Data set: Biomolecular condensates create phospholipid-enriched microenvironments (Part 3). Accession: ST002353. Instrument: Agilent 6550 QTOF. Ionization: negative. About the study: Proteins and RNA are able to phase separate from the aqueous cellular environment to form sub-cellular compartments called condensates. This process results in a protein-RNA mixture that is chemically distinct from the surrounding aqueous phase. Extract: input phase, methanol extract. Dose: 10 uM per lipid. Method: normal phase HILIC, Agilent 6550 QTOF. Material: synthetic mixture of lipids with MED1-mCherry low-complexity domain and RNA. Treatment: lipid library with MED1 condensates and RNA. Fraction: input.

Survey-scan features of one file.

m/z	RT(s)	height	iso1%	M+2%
616.057	503	1.0e4	-	-
356.010	503	9.9e3	-	-
218.993	503	8.9e3	-	-
130.994	504	2.0e4	-	-
289.960	504	1.9e4	-	-
372.019	504	9.3e3	-	-
511.819	505	3.7e4	52	-
411.030	505	3.5e4	-	-
433.015	505	1.8e4	-	-
39.004	505	1.5e4	-	-
246.990	505	1.3e4	-	-
393.012	505	1.2e4	-	-
530.994	505	1.2e4	-	-
275.011	505	1.1e4	-	-
317.022	505	9.3e3	-	-
347.012	505	9.1e3	-	-
253.002	506	2.4e4	-	-
326.993	506	1.4e4	-	-
207.051	506	1.2e4	-	-
509.004	506	1.2e4	-	-
505.012	506	8.5e3	-	-
269.004	506	8.3e3	-	-
379.013	506	7.8e3	-	-
162.023	506	7.0e3	-	-
511.010	506	6.4e3	-	-
571.019	506	6.3e3	-	-
324.023	507	1.1e4	-	-
359.004	507	1.0e4	-	-
399.014	507	7.2e3	-	-
493.012	507	7.1e3	-	-
265.108	507	6.9e3	-	-
401.014	507	6.8e3	-	-
437.013	507	6.8e3	-	-
255.000	507	6.7e3	-	-
281.008	507	6.6e3	-	-
535.011	507	5.9e3	-	-
575.016	507	5.7e3	-	-
449.017	508	3.9e4	26	-
268.013	508	1.4e4	-	-
330.892	508	1.2e4	-	-
323.524	508	1.0e4	-	-
73.029	508	8.6e3	-	-
397.010	508	6.5e3	-	-
443.011	508	6.5e3	-	-
365.009	508	6.2e3	-	-
425.014	508	6.0e3	-	-
153.024	508	6.0e3	-	-
665.025	508	5.6e3	-	-
404.021	508	5.2e3	-	-
194.989	509	2.3e4	-	-
431.014	509	1.0e4	-	-
441.008	509	8.8e3	-	-
273.010	509	8.3e3	-	-
113.989	509	8.1e3	-	-
491.007	509	7.9e3	-	-
525.013	509	7.4e3	-	-
489.015	509	7.2e3	-	-
555.013	509	6.9e3	-	-
545.015	509	6.8e3	-	-
519.018	509	6.5e3	-	-
325.013	509	6.4e3	-	-
434.018	509	6.2e3	-	-
479.014	509	5.9e3	-	-
314.877	509	5.8e3	-	-
173.081	510	3.4e4	-	-
309.001	510	1.3e4	-	-
928.488	510	1.2e4	46	-
259.005	510	1.2e4	-	-
274.019	510	9.9e3	-	-
215.129	510	6.8e3	-	-
499.015	510	6.7e3	-	-
557.020	510	6.6e3	-	-
465.014	510	6.5e3	-	-
252.133	510	6.5e3	-	-
416.019	510	6.4e3	-	-
581.022	510	6.0e3	-	-
196.924	511	2.3e4	-	-
210.996	511	9.1e3	-	-
453.009	511	6.2e3	-	-
394.019	511	6.1e3	-	-
593.018	511	5.6e3	-	-
323.021	512	3.3e4	-	-
97.960	512	3.2e4	-	-
327.032	512	1.8e4	-	-
304.026	512	1.3e4	-	-
197.020	512	1.2e4	-	-
149.046	512	1.1e4	-	-
196.886	512	1.0e4	-	-
305.008	512	9.0e3	-	-
298.023	512	8.1e3	-	-
376.022	512	7.8e3	-	-
296.922	512	7.2e3	-	-
300.012	512	6.6e3	-	-
513.020	512	5.7e3	-	-
611.021	512	5.2e3	-	-
193.037	513	1.3e4	-	-
409.002	513	1.2e4	-	-
250.146	513	1.2e4	-	-
284.012	513	9.1e3	-	-
297.006	513	8.0e3	-	-
242.221	513	8.0e3	-	-
508.041	513	7.3e3	-	-
461.007	513	6.8e3	-	-
41.998	513	6.8e3	-	-
429.011	513	6.7e3	-	-
178.934	513	6.3e3	-	-
199.170	514	3.5e4	-	-
227.040	514	1.8e4	-	-
226.994	514	1.7e4	-	-
231.010	514	1.1e4	-	-
182.013	514	1.0e4	-	-
241.006	514	9.3e3	-	-
195.139	514	8.6e3	-	-
178.963	514	7.3e3	-	-
333.017	514	7.1e3	-	-
332.020	514	6.7e3	-	-
126.905	514	6.3e3	-	-
308.006	514	6.1e3	-	-
218.945	514	6.0e3	-	-
354.019	514	5.6e3	-	-
380.021	514	5.4e3	-	-
403.063	514	5.4e3	-	-
249.976	515	1.5e4	-	-
284.941	515	1.1e4	-	-
274.897	515	1.0e4	-	-
374.016	515	9.8e3	-	-
127.002	515	9.6e3	-	-
194.090	515	7.1e3	-	-
264.015	515	7.1e3	-	-
216.910	516	3.7e4	-	-
336.859	516	1.6e4	-	-
334.863	516	1.5e4	-	-
330.028	516	1.5e4	-	-
359.007	516	1.1e4	-	-
205.160	516	1.1e4	-	-
226.003	516	1.0e4	-	-
235.922	516	1.0e4	-	-
374.897	516	9.3e3	-	-
61.018	516	8.9e3	-	-
186.085	516	8.5e3	-	-
225.147	516	8.5e3	-	-
138.020	516	8.3e3	-	-
128.997	516	7.7e3	-	-
306.909	516	7.6e3	-	-
224.021	516	6.7e3	-	-
101.934	516	6.4e3	-	-
348.016	516	6.2e3	-	-
266.020	516	6.1e3	-	-
525.022	516	5.8e3	-	-
328.019	516	5.7e3	-	-
141.017	517	3.4e4	-	-
331.039	517	2.7e4	-	-
156.927	517	1.6e4	-	-
348.903	517	1.6e4	-	-
179.074	517	1.3e4	-	-
282.033	517	1.0e4	-	-
189.050	517	9.0e3	-	-
34.968	517	8.7e3	-	-
279.195	517	8.5e3	-	-
298.027	517	8.2e3	-	-
334.017	517	7.9e3	-	-
251.095	517	7.6e3	-	-
333.024	517	7.5e3	-	-
88.004	517	6.8e3	-	-
209.154	517	6.7e3	-	-
286.003	517	6.6e3	-	-
384.015	517	6.0e3	-	-
213.186	518	2.1e4	-	-
352.037	518	1.3e4	-	-
353.003	518	1.2e4	-	-
455.005	518	1.1e4	-	-
135.971	518	1.1e4	-	-
116.072	518	1.0e4	-	-
247.170	518	1.0e4	-	-
356.010	518	1.0e4	-	-
103.004	518	9.8e3	-	-
185.117	518	9.4e3	-	-
373.053	518	8.6e3	-	-
376.026	518	8.1e3	-	-
508.046	518	7.7e3	-	-
139.999	518	7.5e3	-	-
215.067	518	7.0e3	-	-
237.000	518	6.9e3	-	-
131.071	518	6.9e3	-	-
352.863	518	6.6e3	-	-
395.244	518	6.4e3	-	-
533.015	518	5.7e3	-	-
353.342	518	5.6e3	-	-
454.012	518	5.5e3	-	-
708.084	519	1.5e4	-	-
336.897	519	1.1e4	-	-
240.132	519	1.1e4	-	-
403.011	519	9.8e3	-	-
435.008	519	8.8e3	-	-
206.014	519	8.3e3	-	-
430.836	519	7.9e3	-	-
197.155	519	7.9e3	-	-
267.126	519	7.7e3	-	-
215.092	519	7.4e3	-	-
281.069	519	7.0e3	-	-
